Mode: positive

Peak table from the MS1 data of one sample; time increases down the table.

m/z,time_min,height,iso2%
149.022,16.69,6.9e1,-
157.082,16.69,5.6e1,-
610.163,16.69,5.2e1,-
625.629,16.69,2.3e1,-
326.863,16.69,1.8e1,-
545.466,16.69,1.8e1,-
341.258,16.69,1.7e1,-
687.646,16.69,1.7e1,-
538.526,16.70,6.8e1,-
802.770,16.70,1.7e1,-
906.819,16.70,1.4e1,-
526.513,16.71,6.4e1,-
616.575,16.71,5.6e1,-
560.504,16.71,4.8e1,-
642.582,16.71,3.8e1,-
624.188,16.71,3.4e1,-
558.500,16.71,2.6e1,-
587.516,16.71,2.1e1,-
519.449,16.71,1.5e1,-
624.622,16.72,5.9e1,-
496.477,16.72,3.6e1,-
628.564,16.72,3.6e1,-
487.352,16.72,3.2e1,-
663.427,16.72,2.3e1,-
716.679,16.72,2.3e1,-
516.441,16.72,1.9e1,-
741.847,16.72,1.5e1,-
630.579,16.73,5.8e1,-
640.579,16.73,3.7e1,-
598.598,16.73,3.3e1,-
518.459,16.73,2.4e1,-
585.467,16.73,1.7e1,-
664.657,16.73,5.9e1,-
494.453,16.73,2.6e1,-
509.478,16.73,2.2e1,-
575.522,16.74,3.2e1,-
611.179,16.74,2.6e1,-
521.480,16.74,2.2e1,-
533.476,16.74,2.2e1,-
427.299,16.74,2.2e1,-
701.672,16.74,1.1e1,-
591.556,16.75,4.6e1,-
614.558,16.75,4.5e1,-
498.884,16.75,4.4e1,-
551.519,16.75,3.9e1,-
734.794,16.75,1.6e1,-
491.419,16.75,1.2e1,-
632.601,16.76,6.5e1,-
593.565,16.76,4.7e1,-
581.576,16.76,4.7e1,-
508.484,16.76,3.1e1,-
704.690,16.76,2.9e1,-
537.911,16.76,2.1e1,-
353.284,16.76,1.4e1,-
646.614,16.77,6.5e1,-
524.502,16.77,6.2e1,-
574.516,16.77,5.7e1,-
658.605,16.77,5.0e1,-
609.590,16.77,4.4e1,-
680.687,16.77,3.3e1,-
535.488,16.77,3.0e1,-
685.422,16.77,2.8e1,-
661.648,16.77,2.8e1,-
706.704,16.77,2.5e1,-
497.474,16.77,2.4e1,-
722.713,16.77,1.9e1,-
326.871,16.77,1.8e1,-
956.547,16.77,1.6e1,-
105.954,16.77,1.3e1,-
617.568,16.78,4.2e1,-
690.674,16.78,4.1e1,-
649.633,16.78,3.6e1,-
600.529,16.78,3.6e1,-
702.851,16.78,2.7e1,-
770.815,16.78,2.6e1,-
362.920,16.79,5.5e1,-
607.588,16.79,5.4e1,-
575.386,16.79,2.0e1,-
719.681,16.79,1.4e1,-
678.662,16.79,4.9e1,-
664.650,16.79,4.9e1,-
702.676,16.79,4.8e1,-
623.618,16.79,4.4e1,-
700.648,16.79,3.7e1,-
523.495,16.79,2.1e1,-
357.256,16.79,1.9e1,-
170.091,16.79,1.7e1,-
313.230,16.79,1.5e1,-
621.608,16.80,5.0e1,-
702.660,16.80,2.8e1,-
143.067,16.80,2.6e1,-
504.435,16.80,2.2e1,-
326.866,16.80,1.9e1,-
327.239,16.80,1.4e1,-
265.956,16.81,6.4e1,-
674.640,16.81,6.1e1,-
406.321,16.81,5.1e1,-
637.627,16.81,4.3e1,-
520.474,16.81,4.3e1,-
546.489,16.81,3.8e1,-
496.470,16.81,3.0e1,-
544.473,16.81,2.8e1,-
541.524,16.81,2.6e1,-
509.482,16.81,1.8e1,-
513.509,16.81,1.6e1,-
562.509,16.82,6.0e1,-
670.617,16.82,3.9e1,-
577.543,16.82,3.8e1,-
506.459,16.82,3.0e1,-
661.631,16.82,2.7e1,-
452.400,16.82,1.5e1,-
359.235,16.82,1.5e1,-
630.572,16.83,6.0e1,-
638.643,16.83,5.1e1,-
609.602,16.83,4.4e1,-
666.665,16.83,4.3e1,-
647.616,16.83,4.2e1,-
640.563,16.83,3.3e1,-
535.491,16.83,3.2e1,-
476.413,16.83,1.2e1,-
548.507,16.84,5.4e1,-
690.662,16.84,3.9e1,-
649.638,16.84,3.4e1,-
498.488,16.84,3.3e1,-
573.496,16.84,3.2e1,-
714.667,16.84,2.4e1,-
499.510,16.84,1.2e1,-
595.587,16.84,5.8e1,-
588.535,16.84,5.0e1,-
647.606,16.84,3.6e1,-
686.646,16.84,3.6e1,-
625.620,16.84,3.3e1,-
718.698,16.84,3.0e1,-
547.479,16.84,2.8e1,-
663.444,16.84,2.1e1,-
490.416,16.84,1.6e1,-
628.556,16.85,4.5e1,-
642.592,16.85,4.5e1,-
704.681,16.85,3.2e1,-
555.560,16.85,3.1e1,-
143.063,16.85,2.1e1,-
626.544,16.85,2.0e1,-
326.873,16.85,1.3e1,-
593.577,16.86,5.5e1,-
627.537,16.86,1.8e1,-
102.122,16.86,1.3e1,-
158.963,16.87,7.0e1,-
538.526,16.87,6.8e1,-
540.533,16.87,6.7e1,-
602.556,16.87,5.8e1,-
512.497,16.87,4.0e1,-
692.689,16.87,3.9e1,-
656.583,16.87,3.6e1,-
586.528,16.87,3.2e1,-
558.490,16.87,2.8e1,-
687.642,16.87,2.5e1,-
575.402,16.87,2.4e1,-
429.300,16.87,2.0e1,-
650.639,16.88,6.4e1,-
540.537,16.88,6.0e1,-
644.599,16.88,5.6e1,-
563.534,16.88,3.4e1,-
401.935,16.88,2.6e1,-
655.578,16.88,2.0e1,-
524.507,16.89,5.6e1,-
649.625,16.89,4.8e1,-
641.562,16.89,2.2e1,-
585.481,16.89,1.9e1,-
452.409,16.89,1.8e1,-
536.508,16.90,6.1e1,-
609.611,16.90,5.6e1,-
557.076,16.90,5.0e1,-
635.610,16.90,4.6e1,-
614.561,16.90,4.5e1,-
643.568,16.90,2.7e1,-
143.067,16.90,2.0e1,-
722.747,16.90,2.0e1,-
492.433,16.90,1.9e1,-
709.709,16.90,1.8e1,-
515.345,16.90,1.2e1,-
593.561,16.90,4.8e1,-
583.586,16.90,4.7e1,-
498.886,16.90,4.1e1,-
570.583,16.90,3.9e1,-
561.510,16.90,3.8e1,-
631.590,16.90,3.2e1,-
710.657,16.90,2.9e1,-
527.535,16.90,2.4e1,-
558.071,16.90,1.8e1,-
530.823,16.90,1.6e1,-
566.867,16.91,4.8e1,-
519.126,16.91,4.5e1,-
551.522,16.91,4.1e1,-
619.593,16.91,3.9e1,-
443.320,16.91,2.9e1,-
693.689,16.91,2.1e1,-
605.877,16.91,1.6e1,-
662.640,16.92,6.4e1,-
560.501,16.92,5.0e1,-
514.521,16.92,3.2e1,-
